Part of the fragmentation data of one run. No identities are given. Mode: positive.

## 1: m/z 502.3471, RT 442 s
107.0901 16
120.9622 26
146.9821 16
151.1079 16
158.9837 16
162.9769 18
176.9899 45
203.1417 18
207.0954 16
211.1479 15
217.0744 19
235.1257 16
239.1230 16
241.0072 15
249.1110 17
249.1518 17
257.1668 21
275.1698 21
276.1744 20
301.1386 18
302.2096 16
302.8882 16
347.2263 15
347.2968 16
364.9753 16
379.3142 30
409.7065 18
417.2597 18
427.2294 22
427.2747 18
433.1864 18
442.2837 21
445.2781 16
458.7220 20
459.2841 100
460.2757 38

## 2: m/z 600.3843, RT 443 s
88.1027 12
104.1067 58
106.0648 10
106.1078 12
110.1142 16
111.1127 10
123.0441 12
145.0988 13
193.0079 10
198.1376 10
209.9609 9
232.1723 9
263.1248 9
272.0225 10
277.2040 14
324.1931 10
343.1734 13
365.1388 10
419.2979 10
432.2507 13
448.1562 10
451.2548 14
473.2982 100
474.2968 25
476.3228 13
488.7921 10
496.9223 11
510.3893 14
513.2170 10
532.3719 56
532.4183 11
533.3753 23
534.3714 12
552.4787 10
553.2789 11
598.3877 23

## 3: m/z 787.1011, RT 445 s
104.1068 11
154.0821 18
160.0470 10
309.7617 8
325.1692 10
391.3022 10
403.2708 8
406.3281 10
409.2683 8
415.2330 10
417.3000 8
419.2758 14
434.2899 11
448.4142 8
452.3551 10
465.3284 8
502.3554 10
504.8880 9
510.3900 25
510.4488 10
511.3963 12
511.5016 9
529.3605 9
529.8810 14
531.6786 8
532.3724 100
533.3749 26
534.3806 13
536.0059 13
545.7729 9
549.3311 8
654.3474 8
738.3387 9
745.4296 8
767.4625 8
784.5707 9

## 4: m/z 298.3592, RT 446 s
90.9595 29
104.1074 58
111.0832 27
112.9919 25
116.9807 32
118.9205 27
122.9137 28
136.9308 100
141.9109 27
147.1171 30
154.8297 29
154.9467 32
156.9719 32
158.0385 28
158.0986 23
158.9355 23
162.9491 23
163.0036 26
171.0959 25
176.0624 24
176.9554 46
180.9524 27
182.9931 45
184.0757 56
185.1127 29
185.9233 29
192.9594 25
194.9842 31
198.9620 28
199.9852 29
226.0116 23
226.1792 23
228.0328 27
242.0803 38
246.0501 35
251.9302 26

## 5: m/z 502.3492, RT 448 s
104.1081 18
120.9633 17
123.0131 19
123.0396 22
148.1183 20
149.0086 17
164.0089 16
169.0429 17
176.9891 26
177.9983 17
186.0510 22
194.9955 32
209.1195 17
246.9480 18
257.1284 20
271.0876 20
273.2613 16
291.2235 18
292.1702 18
326.1454 18
334.0647 21
342.3000 18
349.6523 17
379.3134 16
399.2934 16
405.2186 17
406.2008 17
415.1996 15
441.2696 30
441.3151 17
443.3221 18
445.2702 26
459.1183 19
459.2822 100
460.2885 27
473.2954 16

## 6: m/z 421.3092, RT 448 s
107.0818 41
123.0771 40
127.0366 36
131.0816 35
147.1220 38
164.9176 34
167.1102 44
177.0913 32
179.9661 32
185.0125 34
192.9553 38
235.0897 47
239.0890 34
240.0008 39
241.0071 43
247.1701 37
254.9913 46
263.0796 36
266.9710 38
267.1596 44
282.1300 43
293.1440 35
295.1922 37
299.1827 38
309.2162 96
313.1611 38
331.1898 41
332.2025 41
336.1789 38
345.4001 38
355.2046 33
403.2813 100
404.2883 72
405.2885 42
419.2687 100
421.3106 65

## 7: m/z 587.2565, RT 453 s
119.0869 38
147.1172 46
160.1147 48
165.0864 59
191.1377 38
211.1392 42
215.1375 46
227.1083 49
233.0556 45
233.0860 40
235.0928 44
242.9298 54
251.1350 44
315.1968 53
319.1420 59
321.1077 47
324.0247 42
362.2730 41
365.1921 38
367.1955 42
400.7798 46
406.8712 44
412.2000 42
426.1539 40
451.3304 43
471.3232 40
482.2158 40
511.2035 49
512.2130 52
525.2673 39
527.2027 54
535.1481 39
538.7825 62
543.2387 100
567.2614 44
585.3316 48

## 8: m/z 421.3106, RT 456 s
91.0527 40
105.9030 34
107.0017 33
123.1192 30
124.0840 47
150.0408 34
158.9672 33
184.0710 41
184.9804 29
193.1823 32
200.1207 34
219.1764 30
227.0652 32
227.1775 32
231.0033 41
251.1194 45
256.9213 30
267.2023 32
281.1817 30
294.1335 30
295.0695 36
310.0592 43
359.2604 54
362.1635 35
363.1793 34
373.3028 34
382.9879 36
387.2884 44
394.7109 32
400.9196 33
401.3302 34
403.2766 50
404.2851 33
410.3033 30
419.1556 32
419.2805 100

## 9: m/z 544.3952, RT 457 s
104.1084 46
118.1354 26
125.1394 26
142.1246 23
163.0750 21
164.9945 47
193.1657 20
209.0709 30
220.9332 23
237.1513 20
251.0879 23
263.1219 28
276.0556 21
290.1838 27
292.2319 21
305.1929 25
323.2050 20
341.1745 22
347.1859 31
349.0389 21
349.1319 26
364.1548 29
371.8751 21
376.1631 24
381.3303 23
391.1955 20
442.2646 21
442.4823 22
447.2933 26
449.2992 27
460.1858 23
485.2933 100
486.3111 36
498.5035 21
542.3323 30
542.3786 20

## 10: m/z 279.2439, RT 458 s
57.9974 36
91.0545 65
95.0866 36
105.0668 42
107.0853 100
109.0994 36
120.0838 38
121.0979 39
129.0659 35
130.0809 41
131.0840 38
132.0954 39
133.1038 36
135.1160 37
136.1196 44
141.0634 48
144.0875 44
145.0628 39
149.0223 72
149.0956 36
154.9364 40
156.0159 37
166.9971 47
167.0871 38
172.1208 34
184.1069 41
185.1102 41
199.9347 40
201.0452 34
219.0819 36
219.1084 38
221.0927 34
221.1578 38
235.0745 42
247.0576 41
277.1377 41

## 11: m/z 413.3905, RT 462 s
91.0622 40
111.1212 29
119.0827 39
123.1126 29
131.0910 35
137.0596 34
142.9992 29
161.0943 32
172.9393 32
173.0780 35
174.0036 26
175.0211 36
177.1234 37
184.0720 38
186.1409 34
200.1461 28
205.1582 29
215.0385 33
225.1511 36
239.0832 29
247.0579 28
248.0224 26
249.1835 36
262.1414 41
268.2966 32
294.1814 25
300.1341 37
302.1373 35
327.3300 100
338.3790 32
339.2216 31
339.3389 38
349.3886 26
369.1627 27
382.3572 32
411.1667 27

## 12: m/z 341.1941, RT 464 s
96.0907 66
104.1284 55
109.0994 70
116.8409 45
119.0165 55
123.1165 56
133.0143 49
137.0256 46
137.0990 65
139.0730 52
139.1129 52
145.1036 54
151.1471 50
155.0405 52
163.1461 66
166.0289 48
173.1262 57
178.9929 57
182.0575 48
184.0421 55
186.0701 55
187.1141 56
188.9618 62
193.0521 78
197.1192 50
209.0448 46
219.0701 66
222.0378 49
223.0741 60
240.2323 55
245.0906 67
251.0877 100
301.1932 54
312.7352 60
319.2060 52
339.1479 49

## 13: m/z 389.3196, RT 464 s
95.0827 31
109.0620 30
119.0822 38
145.0988 32
149.0171 32
150.1040 43
154.0582 31
178.1179 32
181.0545 34
184.0394 70
186.1434 45
192.1351 34
213.1250 35
233.0769 31
243.9733 34
248.1255 37
262.1753 67
263.1745 57
267.1500 41
275.1830 32
276.1943 48
278.1061 44
279.1194 43
290.2073 39
290.8213 39
319.1882 39
325.2475 31
331.1899 37
332.2122 34
341.1768 100
341.8768 38
346.8259 37
359.1759 32
369.3880 33
373.1886 37
387.1961 34

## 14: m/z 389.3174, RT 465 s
119.0848 27
121.0673 26
134.8247 19
136.0743 21
145.0628 23
149.0217 46
161.0858 26
161.1338 31
164.9228 19
172.1182 28
173.1250 22
175.9332 26
176.1154 25
178.1246 19
179.1074 22
183.0633 31
208.0388 22
210.1023 19
213.1337 27
230.1841 32
236.9060 37
260.0410 29
261.1366 27
262.1772 100
263.1668 24
263.2024 27
301.1898 20
303.1896 21
303.2278 30
305.8397 22
319.1776 23
341.1880 20
364.9031 23
373.2501 23
387.2334 20
387.3076 22

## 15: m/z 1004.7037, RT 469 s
372.3822 8
373.2112 10
374.1879 4
374.3025 100
375.2410 5
375.3063 28
376.3120 5
377.1628 6
377.2671 6
377.3301 4
653.3358 6
654.3491 5

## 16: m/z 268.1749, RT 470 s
66.9884 37
98.9832 50
107.0861 40
108.0501 40
109.0600 45
119.0833 45
136.0107 41
139.0943 54
142.0880 39
143.0847 100
145.0174 43
155.0658 48
157.1001 39
158.1589 44
165.0713 39
169.1004 39
172.1222 41
180.1159 50
183.1167 76
186.1382 41
187.0707 43
195.1196 76
196.1258 50
197.1249 38
200.0841 40
203.1731 44
205.1297 57
207.1162 45
209.0809 41
211.1134 45
216.0992 57
225.1272 41
231.1425 39
234.1349 41
237.1115 48
247.1204 39

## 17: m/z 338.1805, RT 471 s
97.0708 41
122.0352 37
143.0969 31
161.1316 37
165.0894 34
165.1277 40
169.0951 37
173.1384 47
189.0881 35
193.0609 35
193.0968 45
195.1044 37
197.1923 38
199.0272 31
205.0359 40
209.1546 35
210.0854 34
211.0992 43
211.2004 34
219.0529 33
224.1227 39
234.1147 35
246.2236 35
251.2081 39
253.2121 39
259.0956 33
269.2269 41
270.3089 54
280.0152 33
282.1709 39
298.0759 43
319.1178 34
321.2297 32
321.2761 34
336.1497 36
336.2516 100

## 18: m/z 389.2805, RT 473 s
99.0516 30
107.0861 30
121.0280 42
123.0398 35
125.1305 31
142.9802 30
149.0230 61
153.0570 36
157.0197 30
187.0000 39
193.0828 38
205.0813 33
209.0825 31
217.1217 33
225.1661 36
229.0685 28
247.1299 41
269.1156 32
275.1339 32
305.1687 30
307.1259 32
322.2541 32
331.1940 32
341.2850 30
343.1926 100
344.1913 53
345.2034 35
345.2566 38
346.1225 35
347.1969 33
354.8752 35
359.1851 30
361.2036 49
373.2237 30
387.1789 34
387.2768 30

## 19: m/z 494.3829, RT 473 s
98.9862 15
119.0877 17
123.0782 19
137.1342 17
150.1018 15
164.0704 16
181.0253 15
183.0689 15
191.0719 17
194.1130 15
197.0803 17
229.0745 16
251.1259 17
261.1080 15
265.1729 17
271.1078 18
288.9207 16
293.2707 17
294.1883 16
297.0938 18
307.1049 16
316.6973 18
320.3347 17
322.3456 100
322.3827 17
323.3546 30
340.3575 46
345.2307 21
351.1835 15
359.2983 17
373.2545 15
432.3631 15
448.2622 21
476.3620 15
477.3796 17
492.3503 17

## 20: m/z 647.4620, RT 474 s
327.2156 7
328.2139 5
343.1942 100
344.1991 25
345.2332 7
347.1867 5
361.2037 20
362.2079 4
363.2159 4
553.3348 5

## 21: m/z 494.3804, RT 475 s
121.0630 12
123.0398 13
123.1127 14
125.0237 13
129.0526 16
139.1060 13
155.1175 18
159.8556 11
173.1042 12
175.2029 16
179.0703 15
192.0774 13
193.0911 17
225.1093 14
225.1900 11
233.0711 11
237.1024 12
251.1195 16
267.1178 12
322.3451 100
339.2950 12
340.3601 34
341.3582 13
353.2124 12
361.1925 12
363.2098 12
367.1960 13
375.0138 12
379.2849 12
413.3166 12
414.3305 11
420.3188 18
427.2382 13
441.3151 15
478.3740 12
492.2708 12

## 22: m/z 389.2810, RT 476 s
109.0995 15
123.0088 14
145.0389 19
145.1061 16
149.0220 24
154.9960 14
179.1049 17
180.0117 13
183.0338 15
183.0607 15
185.0156 14
189.0413 16
205.0783 13
209.0536 14
209.1169 14
215.0589 21
216.0524 14
216.1372 16
217.7467 20
241.0197 15
263.0992 16
267.0949 15
284.8817 14
292.0753 15
325.1803 17
327.2216 15
329.1866 16
343.0225 18
343.1956 100
344.1991 31
347.2104 16
349.1579 15
351.2176 17
361.2034 14
364.2307 16
369.2161 17

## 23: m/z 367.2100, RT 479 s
93.0712 90
104.9731 67
107.0820 71
119.0175 70
119.0870 65
123.0066 65
123.0794 81
124.0375 73
135.0768 81
137.0013 73
148.0846 79
151.0714 81
155.0764 89
158.0163 67
161.0834 98
162.1360 65
168.9759 76
174.9816 68
175.0079 73
176.0865 67
177.1243 83
180.1391 84
183.0311 76
202.1644 87
205.0242 71
209.0478 98
209.0853 70
210.0419 70
210.0851 100
219.0644 71
239.0862 76
242.1055 68
329.2480 67
343.1997 70
348.1433 76
365.1915 70

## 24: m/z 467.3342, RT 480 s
74.0632 25
95.0847 31
98.9822 29
109.0996 25
122.9820 26
135.0560 27
135.1161 51
140.9924 100
146.1028 25
153.0225 24
173.1304 26
179.1449 24
193.1270 32
197.0202 49
205.0926 28
208.0993 27
215.1756 23
219.1793 23
251.0816 40
253.1167 27
253.1421 28
255.0870 24
255.1378 29
273.1432 29
294.3144 23
327.2166 39
335.1938 25
343.1995 28
355.2538 26
367.1959 42
367.2378 24
369.2162 28
408.2176 25
417.2711 29
435.2730 24
465.2261 23

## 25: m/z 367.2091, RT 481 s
73.9125 49
105.0710 60
121.0990 100
124.0838 59
138.0961 57
144.9934 57
147.0739 56
151.0004 53
165.0508 58
175.0237 54
177.1657 53
178.1977 56
179.0410 68
181.0680 53
183.0715 68
197.0159 63
200.0756 52
209.0766 51
220.0731 60
232.0754 69
235.1327 64
242.1024 56
248.0724 56
251.1257 51
259.0472 56
269.1383 53
281.8830 77
289.1539 58
305.1372 58
320.2205 57
321.1472 49
327.2101 91
327.2361 77
349.1551 94
351.1765 58
365.2623 80

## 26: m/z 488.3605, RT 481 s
109.0995 33
123.1126 35
137.1341 35
153.0914 36
177.1683 40
184.0693 35
185.1131 34
217.1867 38
245.0908 42
261.1304 41
263.1315 42
265.1565 37
271.1128 43
281.1249 36
281.2418 34
288.1699 41
291.1524 36
293.3148 33
337.1352 45
343.1952 100
344.1985 61
345.2119 57
350.2229 33
353.2272 39
361.1940 34
367.1925 34
367.2377 37
368.2038 62
369.2109 57
374.3086 36
375.2410 33
401.2703 46
419.2330 35
471.1982 33
485.3878 46
486.3401 40

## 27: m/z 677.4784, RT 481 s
163.1462 11
185.1212 10
242.1613 10
245.1531 11
279.1894 11
293.1384 10
295.1533 11
309.2115 9
314.1661 10
321.2221 10
322.1003 11
336.1784 10
343.1868 10
348.1953 10
349.1541 10
349.2095 71
350.2113 33
351.1840 10
353.2197 12
356.1585 12
369.2156 10
370.2130 10
372.2090 10
373.2100 100
374.2166 20
375.1794 10
375.2259 20
376.2273 13
376.3185 11
389.2571 9
411.2432 10
419.3145 10
510.6955 9
549.2978 9
607.3780 9
661.4553 10

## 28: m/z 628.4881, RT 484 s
109.1031 7
135.1146 12
140.8484 6
161.0959 6
167.1052 11
175.1434 12
177.1674 7
191.1854 7
207.1367 11
212.1526 7
221.1491 13
236.1651 7
249.1853 11
275.1720 7
282.1703 7
293.1169 7
303.6957 8
305.2461 58
306.2469 15
307.1672 7
314.1905 6
324.2184 6
325.7214 7
327.2158 51
328.2202 8
343.1920 100
344.1952 51
345.2182 22
348.1831 10
361.2051 25
362.2075 16
363.1827 7
363.2312 9
409.2594 7
553.3174 9
571.3406 8

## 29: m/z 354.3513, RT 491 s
93.0714 33
95.0849 40
97.1061 32
105.0712 32
107.0814 50
109.1013 100
111.1187 42
113.0790 40
121.1012 65
123.0801 37
127.0706 42
137.0574 35
139.1132 35
149.1257 36
151.0055 35
151.1180 34
153.1335 37
163.1490 35
166.1139 50
169.0434 38
182.9964 43
184.2127 33
187.1499 35
189.0033 40
209.0827 34
212.1241 35
212.2053 37
218.8674 38
252.1680 35
299.2316 35
312.2398 40
319.2956 37
332.2673 33
343.2073 40
351.3225 33
352.1741 33

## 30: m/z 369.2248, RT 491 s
91.0642 67
98.0696 59
104.1368 64
107.0739 59
109.1142 100
110.9787 100
119.0828 65
123.1194 74
133.0317 71
154.0634 71
163.1159 64
169.0900 62
171.0300 74
183.0610 55
193.0498 71
195.1294 67
199.0621 61
205.0615 100
209.1086 56
213.0905 70
218.0114 56
226.0841 76
235.1208 64
239.0975 67
239.1450 65
245.9269 61
247.0957 67
253.1107 67
254.9888 61
269.1021 67
270.1846 73
291.1139 62
293.1414 64
294.1748 59
295.0699 67
331.2305 56

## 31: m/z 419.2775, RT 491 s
103.0530 24
109.0996 24
119.0937 22
120.0513 20
125.0638 31
135.8739 27
137.1296 22
144.9840 24
174.1324 26
177.1633 22
184.0749 27
187.1553 20
193.0857 21
199.0833 27
205.0815 18
226.9498 20
234.1178 28
250.1492 25
251.1923 19
255.1445 21
259.9004 22
290.2324 21
306.2408 24
323.1267 24
334.2148 18
337.2051 21
347.2642 25
351.2330 19
359.2520 35
363.2898 22
371.2157 19
403.2748 20
417.2365 45
417.3213 25
417.3545 24
419.2780 100

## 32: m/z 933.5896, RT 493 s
155.0927 8
226.9496 10
286.8673 7
305.1408 7
310.2100 8
319.2348 8
335.2158 8
339.2546 6
352.2143 7
369.7021 10
375.1988 8
403.1865 7
403.2756 14
403.3180 13
404.2543 8
407.1970 9
487.2010 6
528.4476 8
551.2590 8
552.5074 7
553.2526 100
554.2599 51
554.3991 8
555.2587 22
555.3555 7
570.2239 7
584.3116 10
587.2453 10
591.5700 8
603.7049 7
648.1705 7
653.3494 8
729.4200 6
761.5569 7
821.6100 8
879.5742 9

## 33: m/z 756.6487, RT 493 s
151.9681 11
158.9660 15
184.0757 14
217.1128 14
254.1470 12
265.1436 11
266.0974 15
270.9734 14
300.9035 12
307.1572 15
325.2048 12
347.2305 11
349.2026 13
352.2330 11
376.2430 12
376.3171 100
377.2233 12
377.3223 13
379.1810 11
379.2074 15
381.7347 13
395.1777 12
400.2306 12
401.3144 15
403.2775 58
404.3250 19
405.2961 12
421.3346 11
431.4199 12
502.2703 12
503.3816 11
536.8583 12
539.1666 15
583.3786 13
585.0143 11
670.1273 12

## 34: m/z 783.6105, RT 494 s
150.9712 16
191.1325 19
223.0745 15
226.2097 13
237.1056 17
278.8971 15
289.1407 16
289.9196 14
293.0697 16
317.1403 16
347.1417 14
349.2252 14
374.2628 14
377.2567 17
391.2746 20
401.3049 31
402.3280 30
403.2168 15
403.2828 100
404.3255 20
405.2850 13
407.2288 16
407.2775 15
419.3096 17
425.3727 15
429.3267 17
432.2722 16
465.2553 23
471.2203 15
491.2426 15
495.4424 16
511.4294 14
557.2994 15
602.8156 17
629.2880 15
652.8411 14

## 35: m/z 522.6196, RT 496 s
119.0827 59
123.0420 75
127.1154 74
171.1042 57
178.1181 80
178.1686 59
215.1728 72
218.9992 75
228.9570 84
239.0833 64
242.2915 95
249.1836 59
249.2244 61
283.1176 62
341.2850 61
345.2011 69
350.2486 57
365.1888 62
366.9748 59
370.0314 100
382.7427 82
401.2028 79
403.3145 66
407.3055 62
409.2031 71
410.2189 69
420.2446 59
420.8241 74
433.2285 72
433.3652 72
445.3299 57
445.3887 57
451.0055 59
506.5124 74
507.5836 61
520.3284 72

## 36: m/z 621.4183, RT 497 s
135.1184 37
147.1197 67
161.1288 37
209.0765 39
213.0524 37
226.9434 40
236.1011 37
293.1715 43
299.2036 42
314.1907 37
327.2032 47
335.2155 49
337.1424 46
372.2242 43
379.2032 37
388.1425 37
390.8725 43
413.7533 38
423.2484 37
457.2727 39
471.2876 42
475.2810 42
478.1927 38
515.3168 94
516.3312 37
535.3325 37
547.2796 40
559.2032 42
561.3514 41
561.3986 37
563.3385 100
564.3577 67
589.2481 39
601.2471 40
602.2327 42
603.3831 49

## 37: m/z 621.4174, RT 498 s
95.0828 27
121.1024 30
153.0544 33
165.0865 28
169.0897 32
207.1070 26
213.1135 31
223.0921 27
226.9481 49
250.1810 27
252.1455 29
288.9137 30
323.1441 27
336.2258 30
339.2789 32
349.1429 36
351.2253 54
362.8076 33
364.2573 36
365.2167 33
366.1895 27
479.1291 31
489.7830 30
506.2344 33
516.3423 28
518.1439 27
527.1670 31
529.3229 49
530.3188 44
563.3536 100
564.3519 33
587.7756 27
591.2502 28
595.5217 27
604.3720 47
604.4023 56

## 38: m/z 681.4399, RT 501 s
109.1037 46
117.0994 44
175.1134 45
206.9497 46
211.0615 45
216.9399 66
221.1730 53
250.1741 46
265.2053 47
278.1497 55
291.2253 44
293.1706 45
294.6938 48
295.1860 44
297.1281 44
315.2150 44
339.2877 47
345.2455 54
402.1881 47
423.2063 47
427.3082 66
430.6928 49
465.2166 45
467.1676 47
485.7481 48
518.7743 45
523.7911 47
545.3477 55
553.4437 48
555.2853 47
579.3116 46
621.3981 56
622.3983 55
622.5059 48
633.5239 48
679.4569 100

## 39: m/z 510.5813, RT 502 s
85.0529 48
104.1074 90
122.0968 49
123.1172 55
153.0940 48
159.1217 64
179.0971 70
181.0441 57
184.0722 64
191.1683 51
197.0748 57
198.9794 72
223.1042 52
224.0894 58
239.1604 48
254.2817 100
258.2812 95
259.2910 66
275.0415 60
282.3102 58
327.1714 54
331.1507 53
347.1380 52
354.8454 49
386.3062 49
401.2429 64
405.1956 61
421.4043 49
443.3372 52
444.2094 61
445.2461 59
445.4015 51
493.5457 67
507.3150 79
507.3514 57
508.3554 70

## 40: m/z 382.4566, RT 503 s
109.1013 86
113.0663 86
121.0587 80
123.0399 93
123.0792 79
123.1172 79
125.1018 68
135.1163 64
137.0946 100
137.1319 55
163.1108 71
163.1464 89
164.0705 71
191.1408 66
193.0912 80
193.1576 86
196.0563 82
199.0861 70
221.1849 71
239.1019 66
254.1758 79
294.3250 79
295.1920 66
297.0664 52
298.2443 95
311.1890 64
313.2017 62
314.2200 88
325.1225 55
331.2084 50
331.2209 64
331.2311 75
346.1597 52
357.2039 55
360.2347 55
380.2510 68

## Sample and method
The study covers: Acropora, Porites
Acquired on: maXis
Preparation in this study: Tissue discs extracted in 70% methanol/30% water; Bruker maXis qTOF, water-acetonitrile gradient with 0.1% formic acid, 0.5 ml/min, positive mode data-dependent MS/MS.
Transect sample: B
Extract: 70% methanol
Setting: Starbuck island
Material: coral or algae tissue disc
Method: maXis qTOF positive mode
Data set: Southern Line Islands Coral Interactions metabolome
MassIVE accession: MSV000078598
